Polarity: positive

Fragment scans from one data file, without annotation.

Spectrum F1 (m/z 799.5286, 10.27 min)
strong (>30%): 799.540
weak (<5%): 519.297 521.310

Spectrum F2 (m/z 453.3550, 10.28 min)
strong (>30%): 453.357

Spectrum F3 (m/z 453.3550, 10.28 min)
strong (>30%): 453.355

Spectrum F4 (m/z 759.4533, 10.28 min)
strong (>30%): 759.454

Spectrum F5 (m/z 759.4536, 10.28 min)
strong (>30%): 425.286
medium (5-30%): 54.010 130.160 282.281 315.255 337.237 403.307 420.334 426.293 427.292 591.499 716.570 759.453
weak (<5%): 171.139 625.269

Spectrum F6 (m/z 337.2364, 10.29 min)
strong (>30%): 337.236

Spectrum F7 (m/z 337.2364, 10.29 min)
strong (>30%): 337.239

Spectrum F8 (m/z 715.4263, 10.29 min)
strong (>30%): 715.429
weak (<5%): 255.234

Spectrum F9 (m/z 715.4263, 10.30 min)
strong (>30%): 425.289
medium (5-30%): 171.139 403.306 420.334 426.293
weak (<5%): 427.294

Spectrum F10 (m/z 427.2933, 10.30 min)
strong (>30%): 427.290

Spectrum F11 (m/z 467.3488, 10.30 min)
strong (>30%): 467.350

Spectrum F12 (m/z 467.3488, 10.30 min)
strong (>30%): 467.351

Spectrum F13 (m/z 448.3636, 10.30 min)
strong (>30%): 413.366 448.358

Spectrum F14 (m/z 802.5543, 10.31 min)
strong (>30%): 255.235 802.564

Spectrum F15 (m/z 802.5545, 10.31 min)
strong (>30%): 425.288
medium (5-30%): 171.139 403.306 420.334 426.293
weak (<5%): 421.337 427.295 716.568

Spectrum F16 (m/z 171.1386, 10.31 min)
strong (>30%): 171.141

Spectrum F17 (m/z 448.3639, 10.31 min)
strong (>30%): 425.290
medium (5-30%): 171.139 282.282 403.307 420.334 426.294
weak (<5%): 427.295

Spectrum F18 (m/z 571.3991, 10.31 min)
strong (>30%): 571.399

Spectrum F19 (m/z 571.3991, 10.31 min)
strong (>30%): 391.335 571.396
medium (5-30%): 409.348

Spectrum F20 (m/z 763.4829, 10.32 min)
strong (>30%): 425.287
medium (5-30%): 54.009 403.305 420.333 426.293 427.292 609.272 621.272
weak (<5%): 171.139 421.336

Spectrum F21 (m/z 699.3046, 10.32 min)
strong (>30%): 699.305

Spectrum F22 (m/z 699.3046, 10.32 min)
strong (>30%): 635.254 667.280 699.309
medium (5-30%): 515.211 516.216 533.217 547.235 575.231 607.256 649.270
weak (<5%): 501.194 580.270

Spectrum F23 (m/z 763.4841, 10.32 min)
strong (>30%): 763.487

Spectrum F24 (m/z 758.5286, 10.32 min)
strong (>30%): 255.235 758.539

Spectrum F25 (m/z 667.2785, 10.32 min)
strong (>30%): 667.280

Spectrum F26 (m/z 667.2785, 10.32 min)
strong (>30%): 580.273 667.283
medium (5-30%): 493.227 551.264 565.248 579.264 607.260 635.255
weak (<5%): 461.203 465.231 501.195 505.205 515.211 521.258 533.222 547.237 575.234 589.248 639.286 649.271

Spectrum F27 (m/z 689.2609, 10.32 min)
strong (>30%): 689.262

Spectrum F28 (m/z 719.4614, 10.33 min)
strong (>30%): 425.288 609.276 621.277 622.280
medium (5-30%): 54.010 130.160 171.139 282.282 283.285 383.220 403.307 420.336 426.295 427.292 610.279 623.283 643.258 714.505 719.461
weak (<5%): 337.238 381.264 421.338 591.502 644.261

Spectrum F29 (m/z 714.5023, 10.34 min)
strong (>30%): 255.232 714.501

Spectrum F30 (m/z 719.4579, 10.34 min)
strong (>30%): 719.459

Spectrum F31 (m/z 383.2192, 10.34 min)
strong (>30%): 172.116

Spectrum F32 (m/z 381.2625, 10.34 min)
strong (>30%): 381.266

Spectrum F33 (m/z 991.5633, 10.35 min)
strong (>30%): 991.566

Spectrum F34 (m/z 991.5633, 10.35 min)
strong (>30%): 991.570
medium (5-30%): 905.493 945.529 973.560
weak (<5%): 681.351 740.361 753.370 809.432 823.447 824.455 863.477 864.482 864.509 865.465 904.520

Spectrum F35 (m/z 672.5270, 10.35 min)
strong (>30%): 672.530

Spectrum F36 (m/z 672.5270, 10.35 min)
strong (>30%): 672.528
medium (5-30%): 133.086 255.235 256.236 459.284

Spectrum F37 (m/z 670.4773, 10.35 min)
strong (>30%): 425.287
medium (5-30%): 54.010 130.160 171.140 337.238 381.265 383.224 403.237 403.308 420.336 421.339 426.295 427.285 567.424 591.265 609.276 611.472 626.453 627.456 628.504 631.408 633.459 667.459 670.479
weak (<5%): 68.013 301.144 409.386 612.475

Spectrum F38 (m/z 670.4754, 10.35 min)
strong (>30%): 255.233 670.476

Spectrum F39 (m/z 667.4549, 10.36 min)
strong (>30%): 667.456

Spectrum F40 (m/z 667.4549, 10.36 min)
strong (>30%): 667.459
weak (<5%): 667.312

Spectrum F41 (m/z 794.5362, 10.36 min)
strong (>30%): 794.536

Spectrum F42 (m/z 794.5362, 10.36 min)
strong (>30%): 184.074 776.528 794.539

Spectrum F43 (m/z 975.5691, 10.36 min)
strong (>30%): 975.569

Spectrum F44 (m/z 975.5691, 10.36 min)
strong (>30%): 975.576
weak (<5%): 644.261 645.269 681.353 697.344 813.512 972.505

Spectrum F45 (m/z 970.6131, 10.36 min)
strong (>30%): 970.613

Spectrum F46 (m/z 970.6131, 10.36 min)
strong (>30%): 611.468
medium (5-30%): 259.205 333.242 335.258 593.461 755.512 773.522 970.610

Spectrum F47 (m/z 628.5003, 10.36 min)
strong (>30%): 628.496
medium (5-30%): 133.086 255.232 256.234 415.255

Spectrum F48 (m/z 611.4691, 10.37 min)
strong (>30%): 611.470

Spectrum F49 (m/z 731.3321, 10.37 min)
strong (>30%): 731.333
medium (5-30%): 597.274 699.306
weak (<5%): 423.217 509.252 511.274 537.251 553.279 554.257 555.264 580.270 581.277 583.261 598.281 612.300 613.303 625.265 641.266 656.288 657.296 667.281 671.277

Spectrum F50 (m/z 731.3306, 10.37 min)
strong (>30%): 425.285 583.256 621.273 622.276 667.278 731.331
medium (5-30%): 54.009 130.159 420.332 426.292 582.421 584.260 587.377 591.261 592.264 593.273 609.271 611.468 612.471 623.283 626.448 627.282 631.404 643.254 668.280 670.474 675.429 701.318

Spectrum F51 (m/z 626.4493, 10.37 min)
strong (>30%): 255.234 626.450
